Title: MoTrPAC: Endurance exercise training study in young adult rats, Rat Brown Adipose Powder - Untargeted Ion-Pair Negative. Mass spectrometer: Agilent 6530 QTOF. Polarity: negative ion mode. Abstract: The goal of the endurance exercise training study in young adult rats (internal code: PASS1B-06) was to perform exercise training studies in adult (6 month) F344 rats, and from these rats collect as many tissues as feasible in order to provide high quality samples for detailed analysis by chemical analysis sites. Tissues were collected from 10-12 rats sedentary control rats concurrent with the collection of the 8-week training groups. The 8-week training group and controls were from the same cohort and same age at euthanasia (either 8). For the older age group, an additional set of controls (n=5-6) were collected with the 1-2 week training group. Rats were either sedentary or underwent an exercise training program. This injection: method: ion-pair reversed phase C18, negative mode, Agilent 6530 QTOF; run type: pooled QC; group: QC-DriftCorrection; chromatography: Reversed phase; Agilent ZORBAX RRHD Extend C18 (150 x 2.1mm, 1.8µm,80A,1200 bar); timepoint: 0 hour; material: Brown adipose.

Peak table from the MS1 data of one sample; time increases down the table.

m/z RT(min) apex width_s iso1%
548.156 2.20 2.5e3 7 -
533.168 2.20 2.4e3 11 -
586.181 2.20 2.2e3 4 -
449.082 2.20 2.2e3 9 -
783.223 2.20 2.2e3 4 -
450.192 2.20 2.0e3 4 -
486.220 2.21 8.6e3 7 23
304.102 2.21 8.2e3 9 -
430.224 2.21 6.8e3 7 -
562.205 2.21 6.5e3 8 30
189.097 2.21 4.8e3 9 -
354.083 2.21 4.6e3 9 -
633.279 2.21 4.3e3 6 50
639.298 2.21 4.0e3 7 31
339.163 2.21 3.7e3 8 -
536.209 2.21 3.6e3 7 34
457.181 2.21 3.4e3 8 -
689.284 2.21 2.8e3 7 -
520.157 2.21 2.7e3 7 -
429.098 2.21 2.5e3 7 -
492.240 2.21 2.5e3 6 -
715.281 2.21 2.4e3 5 -
504.195 2.21 2.3e3 4 -
524.265 2.21 2.0e3 4 -
721.300 2.21 2.0e3 6 -
653.244 2.21 2.0e3 6 -
638.097 2.21 2.0e3 6 -
289.184 2.23 7.4e3 7 -
436.242 2.23 6.6e3 7 -
415.147 2.23 6.2e3 9 20
518.245 2.23 5.4e3 7 -
568.224 2.23 4.6e3 8 -
236.004 2.23 3.0e3 14 -
469.136 2.23 2.9e3 7 -
601.270 2.23 2.2e3 4 -
342.174 2.23 2.0e3 5 -
325.042 2.25 4.4e3 7 -
451.163 2.25 2.9e3 8 -
620.119 2.25 2.1e3 8 -
380.089 2.26 2.8e3 11 -
398.062 2.26 2.3e3 11 -
290.943 2.26 2.0e3 6 -
462.092 2.28 3.1e3 7 -
387.027 2.28 1.9e3 7 -
534.086 2.30 4.9e3 10 -
556.974 2.30 4.1e3 7 -
463.013 2.30 4.0e3 7 -
464.037 2.30 3.4e3 26 -
610.075 2.30 2.8e3 10 -
554.056 2.30 2.2e3 28 -
562.989 2.30 2.1e3 6 -
452.083 2.31 9.3e3 20 -
376.098 2.31 5.7e3 26 -
546.041 2.31 4.6e3 10 -
458.103 2.31 4.1e3 10 -
143.992 2.31 2.6e3 7 -
710.049 2.31 2.4e3 6 -
401.052 2.31 2.4e3 5 -
634.064 2.31 2.3e3 14 -
400.979 2.31 2.3e3 5 -
476.964 2.31 2.1e3 5 -
512.080 2.31 2.0e3 15 -
687.163 2.31 1.9e3 22 -
470.056 2.33 6.7e3 25 -
605.160 2.33 5.3e3 18 -
528.070 2.33 3.6e3 8 -
472.054 2.33 3.4e3 11 -
505.087 2.33 3.0e3 16 -
611.177 2.33 2.8e3 18 -
681.145 2.33 2.5e3 6 -
758.235 2.33 2.3e3 15 -
539.016 2.33 2.2e3 13 -
781.121 2.33 2.1e3 22 -
294.095 2.35 6.5e3 23 -
694.206 2.35 5.4e3 10 32
623.133 2.35 4.9e3 17 -
446.067 2.35 3.5e3 25 -
499.068 2.35 3.4e3 23 -
517.041 2.35 3.4e3 11 -
617.114 2.35 3.3e3 22 -
517.139 2.35 3.2e3 22 -
218.111 2.35 2.8e3 22 -
599.142 2.35 2.6e3 23 -
670.215 2.35 2.6e3 12 -
705.136 2.35 2.5e3 13 -
682.256 2.35 2.4e3 8 -
631.218 2.35 2.3e3 10 -
635.089 2.35 2.2e3 20 -
457.124 2.35 2.0e3 16 -
852.193 2.35 1.9e3 17 -
612.202 2.36 7.7e3 10 -
371.188 2.36 4.8e3 10 -
676.233 2.36 4.2e3 12 -
529.176 2.36 4.2e3 22 -
118.929 2.36 3.5e3 16 -
246.029 2.36 3.2e3 23 -
696.276 2.36 2.9e3 6 -
310.150 2.36 2.9e3 19 -
625.201 2.36 2.5e3 13 -
368.077 2.36 2.4e3 15 -
